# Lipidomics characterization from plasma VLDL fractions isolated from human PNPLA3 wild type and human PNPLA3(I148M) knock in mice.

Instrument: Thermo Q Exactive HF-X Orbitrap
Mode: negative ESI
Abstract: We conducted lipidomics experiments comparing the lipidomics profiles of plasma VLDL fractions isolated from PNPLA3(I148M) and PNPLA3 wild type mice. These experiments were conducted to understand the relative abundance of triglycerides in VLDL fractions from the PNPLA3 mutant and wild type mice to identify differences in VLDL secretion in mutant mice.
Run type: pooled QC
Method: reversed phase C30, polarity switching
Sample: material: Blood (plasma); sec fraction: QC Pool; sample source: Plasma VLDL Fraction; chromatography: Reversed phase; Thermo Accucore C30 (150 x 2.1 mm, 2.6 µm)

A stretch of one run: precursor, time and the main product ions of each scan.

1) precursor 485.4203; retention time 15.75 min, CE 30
[61.987, 16]
[81.023, 13]
[91.021, 13]
[93.017, 38]
[107.899, 13]
[126.987, 13]
[155.902, 14]
[206.980, 14]
[210.777, 24]
[210.800, 28]
[210.824, 13]
[485.420, 100]

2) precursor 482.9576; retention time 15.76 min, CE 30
[59.013, 36]
[75.008, 10]
[89.909, 8]
[154.151, 9]
[159.848, 9]
[178.014, 8]
[210.831, 100]
[312.958, 10]
[347.430, 9]
[393.411, 8]
[439.938, 8]
[452.456, 19]
[467.392, 11]
[472.943, 8]

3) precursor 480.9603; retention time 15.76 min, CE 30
[59.013, 100]
[62.986, 4]
[74.936, 4]
[214.990, 4]
[409.311, 5]
[435.454, 4]
[451.452, 60]

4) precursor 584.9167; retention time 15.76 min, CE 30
[90.889, 48]
[91.021, 39]
[93.017, 100]
[100.932, 47]
[115.920, 61]
[159.061, 46]
[182.898, 46]
[217.219, 46]
[283.833, 43]
[361.284, 39]
[575.056, 43]

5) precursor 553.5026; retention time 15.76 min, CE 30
[50.068, 18]
[74.895, 18]
[78.110, 19]
[91.021, 100]
[148.162, 19]
[205.091, 21]
[480.747, 20]
[537.471, 81]

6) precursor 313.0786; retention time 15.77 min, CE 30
[59.013, 3]
[72.904, 2]
[74.990, 5]
[91.021, 100]
[116.927, 2]
[212.143, 10]
[212.156, 13]
[237.292, 3]
[297.047, 4]
[308.781, 3]

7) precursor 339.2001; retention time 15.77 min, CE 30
[117.874, 2]
[156.094, 2]
[200.125, 2]
[240.745, 2]
[293.950, 2]
[297.247, 2]
[339.200, 100]

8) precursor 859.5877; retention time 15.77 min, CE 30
[61.972, 10]
[78.958, 28]
[100.933, 62]
[115.920, 100]
[158.974, 70]
[168.042, 63]
[169.046, 11]
[211.154, 84]
[211.173, 13]
[358.004, 10]
[405.726, 10]
[537.073, 10]
[763.449, 12]
[799.658, 20]

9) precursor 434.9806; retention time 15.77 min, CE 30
[67.094, 96]
[128.987, 90]
[199.046, 100]

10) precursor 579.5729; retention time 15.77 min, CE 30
[59.013, 88]
[102.050, 21]
[104.037, 21]
[128.907, 23]
[156.196, 24]
[282.342, 25]
[284.947, 23]
[472.760, 27]
[535.547, 43]
[549.561, 39]
[579.573, 100]

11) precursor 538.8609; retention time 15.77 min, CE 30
[59.013, 100]
[75.077, 26]
[91.021, 33]
[98.007, 19]
[173.874, 18]
[340.995, 23]
[421.849, 22]

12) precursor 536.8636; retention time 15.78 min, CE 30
[59.013, 100]
[85.099, 30]
[112.985, 26]
[180.226, 32]
[217.755, 25]
[292.719, 40]
[348.198, 29]
[400.157, 32]
[507.516, 64]

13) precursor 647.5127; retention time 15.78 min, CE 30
[59.074, 57]
[150.988, 100]
[245.908, 78]
[524.972, 65]
[626.958, 88]

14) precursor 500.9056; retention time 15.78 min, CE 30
[93.017, 13]
[182.164, 10]
[195.995, 9]
[210.963, 11]
[210.972, 16]
[210.984, 100]
[238.886, 9]
[297.153, 9]
[311.334, 8]

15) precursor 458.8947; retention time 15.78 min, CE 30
[111.931, 10]
[153.058, 11]
[164.066, 11]
[210.246, 18]
[210.254, 74]
[210.266, 100]

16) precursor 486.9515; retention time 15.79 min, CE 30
[91.064, 71]
[108.100, 74]
[125.169, 84]
[150.812, 75]
[363.848, 78]
[392.141, 83]
[405.878, 99]
[445.173, 100]

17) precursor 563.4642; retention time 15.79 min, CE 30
[57.964, 53]
[120.956, 54]
[203.993, 47]
[287.877, 48]
[296.721, 64]
[368.027, 58]
[483.040, 54]
[495.479, 100]
[521.425, 54]

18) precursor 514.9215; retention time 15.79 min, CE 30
[52.959, 10]
[67.005, 9]
[75.095, 9]
[80.006, 10]
[91.027, 9]
[174.956, 14]
[207.841, 9]
[211.001, 100]
[311.168, 13]
[315.269, 9]

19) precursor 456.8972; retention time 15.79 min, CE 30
[54.994, 5]
[71.899, 7]
[78.102, 6]
[93.017, 13]
[97.035, 6]
[123.879, 6]
[152.000, 7]
[210.217, 13]
[210.234, 100]
[210.244, 19]
[236.966, 7]
[258.869, 6]
[273.251, 6]
[442.150, 7]

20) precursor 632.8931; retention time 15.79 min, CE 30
[50.897, 24]
[60.036, 21]
[67.064, 19]
[100.933, 35]
[115.920, 45]
[128.009, 23]
[151.198, 20]
[158.975, 36]
[210.258, 100]
[223.848, 22]
[321.354, 21]
[342.848, 21]
[394.434, 22]
[529.256, 25]

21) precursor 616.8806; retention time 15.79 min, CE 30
[115.920, 24]
[116.983, 27]
[210.237, 34]
[210.261, 100]
[235.877, 26]
[285.244, 23]
[406.783, 23]
[441.478, 23]

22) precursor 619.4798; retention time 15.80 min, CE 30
[61.071, 38]
[150.988, 100]
[151.006, 32]
[182.960, 35]
[189.901, 30]
[420.167, 35]
[474.074, 38]
[594.781, 33]
[616.411, 34]

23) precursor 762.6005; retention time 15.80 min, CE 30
[61.987, 100]
[107.142, 4]
[112.984, 4]
[113.881, 5]
[153.175, 4]
[210.227, 11]
[210.239, 57]
[295.127, 4]
[416.821, 4]
[468.736, 4]

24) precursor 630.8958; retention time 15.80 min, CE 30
[60.971, 39]
[100.933, 48]
[115.919, 100]
[128.094, 44]
[158.974, 60]
[171.889, 40]
[193.930, 39]
[202.101, 42]
[214.782, 43]
[277.738, 42]
[406.074, 39]
[439.330, 41]
[575.994, 49]
[601.187, 44]

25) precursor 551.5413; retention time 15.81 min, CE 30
[59.013, 71]
[66.885, 11]
[91.021, 14]
[175.204, 10]
[256.027, 11]
[401.193, 11]
[483.441, 14]
[501.391, 12]
[507.514, 28]
[521.532, 34]
[551.542, 100]

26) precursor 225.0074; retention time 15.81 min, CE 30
[82.879, 3]
[115.981, 3]
[169.217, 3]
[208.976, 25]
[225.007, 100]

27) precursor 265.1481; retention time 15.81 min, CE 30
[59.006, 3]
[85.099, 3]
[96.959, 14]
[112.984, 7]
[192.166, 3]
[232.976, 3]
[265.148, 100]

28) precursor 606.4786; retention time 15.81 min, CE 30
[61.987, 100]
[75.901, 24]
[133.893, 28]
[303.125, 30]
[466.943, 27]
[553.202, 28]
[603.959, 37]

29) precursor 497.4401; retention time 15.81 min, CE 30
[59.013, 17]
[91.021, 54]
[93.000, 11]
[179.778, 13]
[283.081, 12]
[481.409, 100]

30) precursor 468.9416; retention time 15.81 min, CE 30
[50.066, 10]
[53.979, 9]
[59.013, 28]
[210.879, 36]
[210.892, 100]
[214.965, 10]
[403.387, 10]
[424.425, 13]
[453.374, 11]

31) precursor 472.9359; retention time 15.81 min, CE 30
[55.015, 8]
[56.030, 7]
[101.091, 9]
[119.038, 8]
[170.873, 7]
[210.917, 16]
[210.927, 100]
[296.093, 8]
[311.726, 7]
[323.230, 8]
[331.827, 8]
[335.339, 7]
[421.138, 10]

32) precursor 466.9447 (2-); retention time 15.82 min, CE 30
[77.931, 10]
[87.044, 14]
[117.893, 8]
[147.134, 8]
[162.240, 9]
[210.536, 20]
[210.546, 100]
[210.557, 14]
[302.599, 25]
[423.420, 68]
[437.437, 63]
[691.398, 9]
[743.132, 8]
[768.251, 8]

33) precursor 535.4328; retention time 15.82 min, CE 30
[61.987, 88]
[106.909, 54]
[139.954, 51]
[275.050, 48]
[293.798, 48]
[314.126, 61]
[424.739, 61]
[467.447, 100]
[511.769, 55]
[523.338, 55]

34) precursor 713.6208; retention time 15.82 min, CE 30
[70.996, 97]
[90.122, 94]
[101.966, 85]
[112.985, 100]
[116.139, 92]
[141.110, 91]
[143.157, 83]
[212.842, 89]
[250.125, 99]
[474.697, 94]
[686.318, 98]

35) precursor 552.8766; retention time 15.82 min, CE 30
[59.013, 100]
[63.955, 45]
[101.135, 38]
[109.853, 41]
[113.935, 38]
[160.148, 39]
[250.305, 38]
[392.696, 40]
[457.087, 39]
[537.471, 98]

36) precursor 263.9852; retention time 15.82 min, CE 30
[52.086, 3]
[65.111, 3]
[82.575, 3]
[98.347, 3]
[128.009, 100]
[130.725, 3]
[143.092, 3]
[195.998, 4]
[210.443, 9]
[210.454, 43]
[227.531, 3]

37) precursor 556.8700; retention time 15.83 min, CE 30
[93.017, 100]
[94.906, 28]
[217.150, 30]
[289.788, 37]
[358.039, 35]

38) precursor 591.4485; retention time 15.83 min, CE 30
[59.063, 71]
[78.891, 64]
[102.893, 63]
[118.018, 83]
[190.936, 83]
[313.099, 79]
[461.966, 81]
[523.508, 100]

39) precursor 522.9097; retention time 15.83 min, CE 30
[57.927, 13]
[59.013, 100]
[65.010, 13]
[77.001, 16]
[126.958, 17]
[133.073, 15]
[159.057, 15]
[173.045, 13]
[208.928, 14]
[479.484, 37]
[493.499, 41]

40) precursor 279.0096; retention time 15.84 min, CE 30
[85.078, 3]
[119.948, 3]
[122.051, 3]
[128.009, 100]
[169.207, 3]
[211.771, 3]
[215.114, 4]
[232.925, 7]

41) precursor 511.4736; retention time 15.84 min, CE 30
[59.013, 29]
[91.021, 11]
[151.925, 10]
[196.772, 10]
[278.954, 11]
[314.257, 11]
[366.916, 10]
[447.393, 12]
[484.554, 11]
[495.424, 39]
[511.472, 100]

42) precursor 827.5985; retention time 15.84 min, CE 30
[100.933, 65]
[113.855, 14]
[115.920, 100]
[158.975, 57]
[182.779, 12]
[192.138, 12]
[223.923, 14]
[551.390, 16]
[613.324, 14]

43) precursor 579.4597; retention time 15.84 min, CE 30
[50.987, 39]
[59.013, 100]
[64.094, 40]
[76.972, 37]
[123.863, 46]
[185.965, 48]
[220.114, 38]
[277.347, 46]
[316.065, 46]
[479.441, 49]
[507.949, 42]
[549.560, 43]

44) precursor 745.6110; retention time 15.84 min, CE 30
[61.987, 67]
[65.981, 41]
[77.997, 39]
[142.989, 49]
[181.855, 48]
[259.962, 44]
[577.690, 49]
[598.945, 46]
[699.598, 100]
[704.230, 47]
[709.373, 48]

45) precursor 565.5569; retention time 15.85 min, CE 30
[59.013, 100]
[67.970, 11]
[74.920, 12]
[91.021, 14]
[188.084, 12]
[242.932, 12]
[535.546, 34]
[565.557, 79]

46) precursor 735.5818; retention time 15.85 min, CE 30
[129.064, 72]
[273.956, 81]
[301.892, 93]
[382.116, 81]
[655.794, 95]
[676.864, 100]

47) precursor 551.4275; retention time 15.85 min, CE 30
[59.013, 62]
[91.021, 11]
[117.089, 8]
[146.002, 8]
[210.879, 15]
[210.888, 100]
[210.903, 16]
[300.913, 10]
[365.436, 8]
[483.443, 8]
[521.530, 22]

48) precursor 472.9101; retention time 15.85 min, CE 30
[79.986, 44]
[128.970, 47]
[143.107, 44]
[162.186, 47]
[210.859, 63]
[210.885, 100]
[220.151, 43]
[244.241, 49]
[350.068, 43]
[440.861, 43]

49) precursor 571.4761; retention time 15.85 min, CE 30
[51.966, 69]
[64.891, 77]
[162.863, 81]
[191.167, 94]
[197.788, 74]
[201.787, 83]
[205.886, 84]
[381.448, 100]
[384.995, 86]
[506.970, 93]

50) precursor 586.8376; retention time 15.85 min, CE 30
[92.125, 50]
[103.123, 56]
[212.759, 100]
[218.166, 52]
[302.889, 60]
[381.471, 65]
[443.806, 55]
[519.632, 65]
[539.749, 55]
[554.902, 65]
[561.479, 57]

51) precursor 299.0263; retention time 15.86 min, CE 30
[59.013, 9]
[102.999, 7]
[214.241, 8]
[231.786, 7]
[280.133, 8]
[282.995, 100]
[299.026, 86]

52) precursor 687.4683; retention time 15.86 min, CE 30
[77.931, 43]
[100.933, 57]
[112.985, 100]
[115.920, 93]
[133.955, 48]
[156.823, 47]
[277.088, 45]
[297.852, 50]
[450.881, 45]

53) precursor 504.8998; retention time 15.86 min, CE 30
[56.999, 88]
[130.144, 93]
[144.037, 98]
[149.852, 97]
[166.066, 100]
[197.885, 95]
[459.347, 100]

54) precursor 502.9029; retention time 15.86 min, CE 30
[54.267, 39]
[54.804, 34]
[58.500, 36]
[60.390, 40]
[63.791, 37]
[137.588, 38]
[183.295, 38]
[194.556, 35]
[196.134, 42]
[212.761, 44]
[227.611, 47]
[302.588, 85]
[302.609, 100]
[373.255, 41]

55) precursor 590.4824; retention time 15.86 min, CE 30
[55.936, 70]
[61.987, 100]
[83.869, 67]
[84.935, 68]
[122.040, 70]
[128.922, 73]
[239.167, 67]
[291.250, 97]
[311.868, 87]
[326.069, 75]
[353.232, 75]
[363.148, 71]
[452.898, 73]
[465.566, 73]

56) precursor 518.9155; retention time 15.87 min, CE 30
[104.070, 67]
[119.144, 71]
[292.100, 100]
[378.936, 68]
[381.430, 81]
[381.461, 93]
[406.651, 80]
[449.437, 73]
[498.585, 94]

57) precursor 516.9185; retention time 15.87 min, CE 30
[125.091, 11]
[164.991, 12]
[211.753, 100]
[258.120, 12]
[298.149, 13]
[304.719, 15]
[341.363, 12]
[357.871, 13]
[399.383, 13]
[436.412, 13]
[451.170, 17]
[453.369, 15]
[466.674, 14]

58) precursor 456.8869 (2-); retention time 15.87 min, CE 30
[74.727, 17]
[93.017, 22]
[112.777, 21]
[126.911, 16]
[144.581, 16]
[177.597, 18]
[236.846, 18]
[300.660, 18]
[302.596, 100]
[354.957, 17]
[437.002, 21]
[437.040, 19]
[700.466, 32]
[736.116, 20]

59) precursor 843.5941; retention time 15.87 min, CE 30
[100.932, 87]
[115.920, 100]
[127.993, 13]
[158.975, 89]
[234.151, 12]
[447.240, 12]
[448.147, 14]
[496.419, 13]
[507.873, 13]
[587.129, 13]
[600.880, 14]
[658.984, 14]
[675.295, 16]
[677.896, 13]

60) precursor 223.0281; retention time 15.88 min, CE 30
[128.932, 1]
[162.893, 2]
[223.028, 100]
